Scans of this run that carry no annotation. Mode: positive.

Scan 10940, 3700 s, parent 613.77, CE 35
strong (>30%): 298.7846 382.1802 408.8959 431.3674 495.2139 515.4301 555.5147 595.4455 596.5934 601.9023

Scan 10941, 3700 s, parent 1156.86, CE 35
strong (>30%): 372.8911 1130.4778
medium (5-30%): 453.3804 1085.2798 1124.0225

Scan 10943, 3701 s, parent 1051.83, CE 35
strong (>30%): 352.8369 986.0198 997.4327
medium (5-30%): 991.3336 1033.4257

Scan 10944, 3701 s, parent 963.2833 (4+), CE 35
strong (>30%): 900.6151 1935.9323 1970.6046 1996.9509 1999.8704
medium (5-30%): 933.8557 1137.1541 1866.6244 1971.2443 1992.4529

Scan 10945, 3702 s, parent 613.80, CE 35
strong (>30%): 237.0689 314.2583 576.7628 585.1194 597.6797
medium (5-30%): 508.4470 553.5733 565.8015 567.1807

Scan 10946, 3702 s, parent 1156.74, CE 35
strong (>30%): 487.3143 605.8792 795.3906 934.6874 1055.2634 1058.3296

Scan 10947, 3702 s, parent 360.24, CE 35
strong (>30%): 324.9508 341.1267 342.1681 342.9742
medium (5-30%): 125.0486 271.1337 289.2556 306.6752 311.1916 318.9828

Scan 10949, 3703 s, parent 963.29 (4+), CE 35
strong (>30%): 1946.4426 1987.0936 1998.7860
medium (5-30%): 1137.1083 1207.0558 1941.5032 1964.6912 1972.7039 1985.1261 1989.8123

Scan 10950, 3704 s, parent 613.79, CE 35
strong (>30%): 264.2065 552.2164 553.8054 555.1883 558.9780 596.3058 603.9360
medium (5-30%): 487.2229 546.4916 577.3599

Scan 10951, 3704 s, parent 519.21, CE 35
strong (>30%): 285.3198 362.4418 375.2055 387.2719 487.1911 491.9232 500.7998 501.4744 510.8615
medium (5-30%): 418.8705

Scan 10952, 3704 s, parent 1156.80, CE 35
strong (>30%): 1133.3267
medium (5-30%): 1096.8219

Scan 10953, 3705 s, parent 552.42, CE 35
strong (>30%): 534.0250 534.6855
medium (5-30%): 276.1479 365.8989 410.2405 535.4463
weak (<5%): 489.0144 512.8859 538.8974 547.8339

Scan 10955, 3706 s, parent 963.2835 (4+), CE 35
strong (>30%): 1797.3605 1919.2766 1939.7697 1974.1614 1992.4354 1995.7902
medium (5-30%): 867.3740 1937.8160 1954.2367 1957.1530

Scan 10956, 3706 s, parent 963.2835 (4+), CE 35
strong (>30%): 1207.4227 1912.0001 1995.1609 1996.4501
medium (5-30%): 933.3533 1036.8929 1137.4974 1990.0880 1993.0188 1994.1702

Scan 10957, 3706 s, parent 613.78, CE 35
strong (>30%): 387.2859 469.3789 499.4494 522.0040 541.2995 560.5639 594.8939
medium (5-30%): 337.3703 427.3171 525.5751

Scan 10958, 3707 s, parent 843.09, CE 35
strong (>30%): 543.1715 565.7451 581.4246 626.5350 769.2138 799.9200 807.1136 824.7563

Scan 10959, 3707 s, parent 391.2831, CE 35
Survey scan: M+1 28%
strong (>30%): 149.1226 260.9812 279.0597 280.0599 343.0760 350.7992
medium (5-30%): 166.8699 347.7753 356.9518 361.3698

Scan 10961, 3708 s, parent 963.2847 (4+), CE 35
strong (>30%): 933.9932 1858.9930 1934.2957 1969.4436 1979.6329 1993.3517
medium (5-30%): 1920.7410 1978.5558 1990.1383 1995.0155

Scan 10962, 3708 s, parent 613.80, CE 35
strong (>30%): 204.0203 279.3088 289.0678 426.9482 441.4203 473.2319 521.6717 525.4520 576.3442
medium (5-30%): 489.0316

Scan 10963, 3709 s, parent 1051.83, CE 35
strong (>30%): 710.0667 812.1285 962.1707 998.9548
medium (5-30%): 393.3199

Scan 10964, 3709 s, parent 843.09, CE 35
strong (>30%): 773.7353 785.5760 825.4487
medium (5-30%): 238.0957 409.1063 713.3033 777.3467 784.5120

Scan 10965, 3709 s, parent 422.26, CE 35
strong (>30%): 161.1473 279.1902 337.3089 351.1909 355.1942 380.9608 386.8182 387.9205 404.3008 405.1292

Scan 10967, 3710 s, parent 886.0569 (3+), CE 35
strong (>30%): 703.8840 1227.1382 1940.7784 1942.2201 1970.4818 1976.6697 1981.7792 1997.1217
medium (5-30%): 1980.0209 1993.2631

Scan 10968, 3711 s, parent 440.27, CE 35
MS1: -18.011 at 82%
strong (>30%): 171.1738 211.1232 235.2374 339.3446 353.1045 386.1441 387.0367 415.3911 421.2365 422.1407

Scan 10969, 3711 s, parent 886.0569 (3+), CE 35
strong (>30%): 1227.0623 1965.5769 1975.0272 1996.6324
medium (5-30%): 623.0174 703.9396 1218.2006 1227.7766 1916.8973 1969.6266

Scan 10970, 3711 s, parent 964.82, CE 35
strong (>30%): 895.4773 901.1647 906.6312 920.2845 927.9497 934.7687
medium (5-30%): 575.0090 733.2078 885.6957 910.2255

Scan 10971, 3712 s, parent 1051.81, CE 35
strong (>30%): 378.8572 668.0017
medium (5-30%): 513.6196 934.8090

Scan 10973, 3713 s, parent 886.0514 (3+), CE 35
strong (>30%): 703.7927 1218.0978 1226.9823 1227.6084 1980.0876 1988.6847 1990.7008 1998.4088
medium (5-30%): 622.8964 1406.7830

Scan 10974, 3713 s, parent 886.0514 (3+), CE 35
strong (>30%): 1904.7169 1968.8995 1982.2609 1988.4784 1994.9114 1998.0057
medium (5-30%): 762.4512 1227.3140 1950.1537 1967.7043

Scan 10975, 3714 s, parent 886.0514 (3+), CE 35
strong (>30%): 622.9149 703.8314 1218.2117 1227.2131 1227.8767 1929.2975 1942.2828 1958.0519 1969.3307 1993.8356

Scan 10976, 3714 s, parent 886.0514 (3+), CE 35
strong (>30%): 704.0426 927.3459 1218.7554 1227.4377 1228.1106 1996.4882
medium (5-30%): 622.8267 1933.8826 1951.5104 1984.3694

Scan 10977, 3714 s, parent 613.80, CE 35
strong (>30%): 405.3654 443.0230 517.2620 524.0736 553.3061 568.5284 569.3668 585.2200 590.3661 596.4710

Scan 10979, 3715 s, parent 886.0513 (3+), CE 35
strong (>30%): 1227.2791
medium (5-30%): 492.9670 622.9120 703.7567 927.1746 948.4131 1218.1754 1250.4836 1406.6981 1919.7097

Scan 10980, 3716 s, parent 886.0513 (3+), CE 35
strong (>30%): 1227.1194 1943.6481
medium (5-30%): 622.8742 703.8773 762.5148 927.1111 1218.0122 1250.4502 1984.7771 1995.9056

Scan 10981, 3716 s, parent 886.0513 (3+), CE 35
strong (>30%): 622.9342 703.9966 1218.2343 1226.9731 1227.7295 1948.6902
medium (5-30%): 762.3173 1196.7363 1250.4277 1983.2899

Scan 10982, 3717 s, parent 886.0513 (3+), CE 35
strong (>30%): 623.0734 703.9942 1218.4202 1227.3872 1228.1161
medium (5-30%): 614.1503 762.4031 1250.2786 1932.6550 1999.5975

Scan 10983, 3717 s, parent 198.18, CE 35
strong (>30%): 68.9371 80.9481 83.0020 97.0560 107.0107 110.9771 120.9927 128.0835
medium (5-30%): 92.9902 135.0909

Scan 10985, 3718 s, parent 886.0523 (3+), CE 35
strong (>30%): 703.7446 1218.0763 1227.1125 1965.4231 1968.9304 1995.5648
medium (5-30%): 492.9080 622.8206 1406.5835 1966.1014

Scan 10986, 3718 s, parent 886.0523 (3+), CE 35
strong (>30%): 623.0832 1227.4512 1228.2601
medium (5-30%): 493.6326 704.0057 762.4141 846.7762 1218.7623 1938.3956 1995.9606

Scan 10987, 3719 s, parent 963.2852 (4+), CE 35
strong (>30%): 1998.0057
medium (5-30%): 1207.5565 1986.6490 1999.3884
weak (<5%): 934.0417 1037.3390 1962.9166 1964.7825 1984.9447 1990.2452

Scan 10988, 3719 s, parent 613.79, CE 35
strong (>30%): 341.2449 379.3325 446.3297 510.5204 538.5164 556.4390 570.4160 577.5222 587.7805 596.5152

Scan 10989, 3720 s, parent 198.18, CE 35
strong (>30%): 69.0039 82.9526 93.0497 96.9880 100.0622 107.0533 110.9755 120.9277 180.0746
medium (5-30%): 128.0354

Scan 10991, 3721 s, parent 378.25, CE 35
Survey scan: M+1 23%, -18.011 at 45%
strong (>30%): 288.9609 329.2663 343.0601 360.0519 361.0050
medium (5-30%): 113.0121 177.0935 195.0229 216.9179 273.0862

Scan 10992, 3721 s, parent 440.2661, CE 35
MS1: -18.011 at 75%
strong (>30%): 422.2847
medium (5-30%): 211.1843 277.3377 293.2610 321.3319 371.9102 386.8750 399.1750 404.0719 405.0469

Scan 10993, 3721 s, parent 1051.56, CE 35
strong (>30%): 314.6075 420.8358 732.4581
medium (5-30%): 757.2193

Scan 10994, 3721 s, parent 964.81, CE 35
strong (>30%): 874.2913 901.9678 906.5347 918.3839 920.1851 921.0901 935.2230
medium (5-30%): 489.4625 900.7911 907.9691

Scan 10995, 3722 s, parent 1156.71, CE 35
strong (>30%): 621.6632

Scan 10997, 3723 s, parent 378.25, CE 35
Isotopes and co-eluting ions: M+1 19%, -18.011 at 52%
strong (>30%): 154.9570 165.1811 175.0235 257.0966 259.9041 329.1129 342.2870 343.2632 350.3465 360.1690

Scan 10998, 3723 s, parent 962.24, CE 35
strong (>30%): 640.1369 797.6773 853.4586 867.8126

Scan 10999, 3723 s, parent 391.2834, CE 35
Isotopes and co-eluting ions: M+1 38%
strong (>30%): 148.9409 149.9663 280.0645 325.2312 357.3304 358.0069 373.9705
medium (5-30%): 279.0482 343.1125 374.7980

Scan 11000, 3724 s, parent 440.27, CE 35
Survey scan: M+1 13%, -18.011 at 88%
strong (>30%): 235.0418 342.8646 346.0125 387.3285 404.8507 412.8199 418.8431 419.4927 422.1605 423.2676

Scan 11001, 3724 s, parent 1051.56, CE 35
strong (>30%): 892.0582 981.4962 1036.8781
medium (5-30%): 626.0640 937.0493 988.6064 1023.7046 1029.5725

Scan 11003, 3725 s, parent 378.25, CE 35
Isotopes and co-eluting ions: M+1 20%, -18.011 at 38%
strong (>30%): 328.8603 360.1133 361.1375
medium (5-30%): 126.9961 150.9894 163.0612 221.1371 289.0179 337.1986 342.7310

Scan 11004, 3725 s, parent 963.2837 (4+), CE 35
strong (>30%): 1137.7251 1861.0619 1926.3088 1932.1379 1961.8694 1974.8303 1984.4349 1991.8558 1993.1671 1999.7039

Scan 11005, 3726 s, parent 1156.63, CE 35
strong (>30%): 887.3190 888.4741 1007.7128 1099.3549 1120.5099 1137.0397 1141.8655
medium (5-30%): 852.9646

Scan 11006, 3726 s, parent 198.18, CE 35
strong (>30%): 82.9851 96.9039 99.9837 106.9691 111.0157 113.9526 120.9784 134.9725 138.0574 179.9981

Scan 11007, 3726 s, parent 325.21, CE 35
strong (>30%): 268.1682 269.2401
medium (5-30%): 307.2979
weak (<5%): 209.0939 212.1476 247.0965 262.2045 267.1418 278.9845 289.0003

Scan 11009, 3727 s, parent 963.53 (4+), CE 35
strong (>30%): 1995.6053
medium (5-30%): 934.1561 1137.1370 1207.3729 1899.1116 1958.9552 1965.3630 1987.2922 1998.3588 1999.6731

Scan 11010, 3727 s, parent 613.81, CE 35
strong (>30%): 541.3007 584.9986 595.3121
medium (5-30%): 452.3232 495.3785 511.5102 512.6619 570.2304 577.3940 596.3616

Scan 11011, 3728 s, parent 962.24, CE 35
strong (>30%): 940.5710
medium (5-30%): 652.5350 792.6771

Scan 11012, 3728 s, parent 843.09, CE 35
strong (>30%): 360.2441 530.6047 639.2130 770.8635 823.8758 825.4655
medium (5-30%): 585.0400 636.2421

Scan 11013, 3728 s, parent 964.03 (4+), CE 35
strong (>30%): 1902.1171 1999.9069
medium (5-30%): 934.1077 1207.8438 1962.4510 1968.1505 1970.5411 1980.4186 1983.7570 1996.8636

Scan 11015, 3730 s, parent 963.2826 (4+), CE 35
strong (>30%): 1949.6151 1985.2517 1987.4215 1990.5344 1996.5243
medium (5-30%): 1885.9325 1928.7115 1930.5140 1955.4218 1992.3064

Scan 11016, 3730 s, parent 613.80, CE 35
strong (>30%): 372.1301 470.9087 483.3398 489.0795 495.4723 525.2751 553.3755 563.0095 595.1259
medium (5-30%): 379.2462

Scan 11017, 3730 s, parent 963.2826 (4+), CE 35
strong (>30%): 1207.2683 1929.6229 1936.7850 1981.8217 1983.0568 1985.0240 1990.6746 1994.5261
medium (5-30%): 1037.1884 1993.7560

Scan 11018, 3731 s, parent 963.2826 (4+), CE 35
strong (>30%): 933.8461 1207.1240 1934.2474 1984.8969 1986.9425 1988.1809 1990.6785 1997.8342
medium (5-30%): 1814.6267 1922.0720

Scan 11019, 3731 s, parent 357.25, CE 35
strong (>30%): 339.2724
medium (5-30%): 321.3840
weak (<5%): 148.9502 187.1304 189.0760 198.9844 274.1677 311.1979 316.0236 337.3156

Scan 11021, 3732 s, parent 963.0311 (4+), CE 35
strong (>30%): 934.0655 1137.4966 1945.8519 1963.4519 1983.7086 1992.4989 1994.3116
medium (5-30%): 919.4568 1981.1570 1985.8192

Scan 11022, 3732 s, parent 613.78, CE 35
strong (>30%): 534.6049 537.6606 595.5521 596.4166
medium (5-30%): 463.3103 506.1223 577.9950

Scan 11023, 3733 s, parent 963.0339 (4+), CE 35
strong (>30%): 1899.9706 1965.4469 1977.4381 1982.6920 1984.5392 1985.9750 1991.1871 1992.5676 1995.5173
medium (5-30%): 1971.6383

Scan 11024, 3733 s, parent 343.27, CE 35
strong (>30%): 325.2780
weak (<5%): 150.8560 169.1894 181.0228 191.0954 197.1431 229.0148 298.1943 301.6898 307.1448

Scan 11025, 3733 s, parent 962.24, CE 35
strong (>30%): 792.7911 846.1220 944.9092 948.6789
medium (5-30%): 285.9653 453.4954 727.9061 909.1408 943.2544

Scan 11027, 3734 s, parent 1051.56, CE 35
strong (>30%): 1013.5370 1020.7344 1033.5840

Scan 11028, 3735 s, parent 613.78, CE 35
strong (>30%): 281.2054 367.0670 368.0496 494.5381 500.0279 564.2642 569.6868 596.2201
medium (5-30%): 511.0624 560.2797

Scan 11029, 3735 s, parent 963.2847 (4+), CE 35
strong (>30%): 1837.2496 1932.8425 1950.3632
medium (5-30%): 1137.2965 1860.5055 1894.5355 1940.3806 1986.2849 1990.7299 1998.5851

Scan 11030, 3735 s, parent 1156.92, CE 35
strong (>30%): 1083.1733 1119.9552

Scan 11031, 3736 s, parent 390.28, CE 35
strong (>30%): 372.2541
medium (5-30%): 341.3167 354.4294 355.3505
weak (<5%): 255.7395 323.2854 348.7601 358.6811 373.2399

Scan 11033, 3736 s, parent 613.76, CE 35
strong (>30%): 518.3750 547.5950 595.5320 604.4716
medium (5-30%): 411.4253 413.0257 433.4705 447.1210 569.2464 596.3234

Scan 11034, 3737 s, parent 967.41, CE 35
strong (>30%): 492.1267 883.7402

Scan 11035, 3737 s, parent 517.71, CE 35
strong (>30%): 255.0293 304.8745 397.9648 401.3755 443.4485 445.4367 463.0051 487.0551 488.5945 499.7258

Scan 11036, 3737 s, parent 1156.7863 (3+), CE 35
strong (>30%): 1971.3048 1984.4329 1999.3558
medium (5-30%): 1903.8033 1919.4205 1929.9484 1957.3397 1966.3088 1975.7811 1981.7179

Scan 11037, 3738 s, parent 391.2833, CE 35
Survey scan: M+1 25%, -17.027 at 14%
strong (>30%): 148.9898 374.3027
medium (5-30%): 150.1399 233.2187 261.0862 261.7048 278.7648 343.1254 375.3586 387.2023

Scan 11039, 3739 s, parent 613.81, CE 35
strong (>30%): 336.0452 360.1719 595.4471 600.0351
medium (5-30%): 367.1841 513.6047 525.3064 575.9891 578.1341

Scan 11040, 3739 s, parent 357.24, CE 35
strong (>30%): 339.2908
medium (5-30%): 315.8917 321.2269
weak (<5%): 149.0545 227.1652 269.0315 297.2610 303.2171 305.3209 311.2269

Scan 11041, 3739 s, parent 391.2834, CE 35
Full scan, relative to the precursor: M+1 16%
strong (>30%): 149.0654 150.0446 279.8736 342.8266 374.1864
medium (5-30%): 166.9807 261.0370 279.0255 361.4072 375.2515

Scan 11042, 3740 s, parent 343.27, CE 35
strong (>30%): 325.3374
weak (<5%): 142.9739 156.9206 180.9941 207.0946 269.2527 271.2547 299.0542 307.2704 334.1154

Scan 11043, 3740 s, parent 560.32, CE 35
strong (>30%): 274.7263 345.3342 453.0939 464.1509 467.1406 511.5953 523.1873 525.4513 542.1508
medium (5-30%): 351.0800

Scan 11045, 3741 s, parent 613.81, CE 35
strong (>30%): 297.2142 317.1459 372.1603 465.2925 515.0864 595.4045 597.3665 598.0267 600.1179 604.3221

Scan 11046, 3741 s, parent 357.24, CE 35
strong (>30%): 339.1837
medium (5-30%): 321.1257
weak (<5%): 229.1991 243.1377 263.2282 293.2406 297.2634 303.3062 316.1368 340.0691

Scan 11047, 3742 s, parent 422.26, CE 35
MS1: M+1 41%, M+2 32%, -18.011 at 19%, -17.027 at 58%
strong (>30%): 309.1938 337.1947 387.2111 404.2876 405.2077 413.0852
medium (5-30%): 297.1568 313.2090 342.9123 351.3738

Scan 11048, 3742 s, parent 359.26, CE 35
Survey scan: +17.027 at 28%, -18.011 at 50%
strong (>30%): 341.2462
medium (5-30%): 269.2791 285.3286 315.1766 323.1251
weak (<5%): 229.8966 290.8242 299.1126 313.2285 317.7637

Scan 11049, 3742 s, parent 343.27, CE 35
strong (>30%): 325.2057
weak (<5%): 123.1287 149.0018 226.0362 227.1928 296.0387 299.1478 307.2481 308.2708 326.2229

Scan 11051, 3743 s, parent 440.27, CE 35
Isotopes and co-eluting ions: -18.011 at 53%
strong (>30%): 129.1582 131.0818 404.7194 420.0719 422.4562
medium (5-30%): 155.0515 247.1680 311.2171 366.0824 370.7019

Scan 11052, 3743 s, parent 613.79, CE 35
strong (>30%): 191.9405 306.3745 329.1821 509.9764
medium (5-30%): 425.4004 531.5512 554.2774

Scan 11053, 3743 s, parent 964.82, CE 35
strong (>30%): 906.6179 919.9173 934.7875
medium (5-30%): 371.2061 780.6246 797.8435 830.5264 874.3279 893.0836 901.1065

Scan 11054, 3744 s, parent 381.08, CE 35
strong (>30%): 363.2474
medium (5-30%): 263.7185 293.2095 307.2302 321.2408 335.3545 336.1760 345.0044 353.1600 362.2336

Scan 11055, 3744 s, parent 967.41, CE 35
strong (>30%): 731.7665

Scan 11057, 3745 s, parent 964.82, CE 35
strong (>30%): 517.7822 901.4107 911.9908 918.0865 920.4782 934.6000
medium (5-30%): 548.2676 898.7590 928.4163 935.2073

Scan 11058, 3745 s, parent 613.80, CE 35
strong (>30%): 227.1421 306.3055 425.0270 525.3412 564.7562 569.3054 573.3777 581.1844 595.2565 596.4774

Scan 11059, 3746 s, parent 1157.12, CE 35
strong (>30%): 1099.8196 1100.9064 1105.0166 1123.5941
medium (5-30%): 478.9019 787.2798 1079.7090 1095.6057

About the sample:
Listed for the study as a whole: food metagenome, blank sample
Instrument: LTQ-FT (Thermo Fisher Scientific)
This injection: food: Yogurt; organism: food metagenome
Study: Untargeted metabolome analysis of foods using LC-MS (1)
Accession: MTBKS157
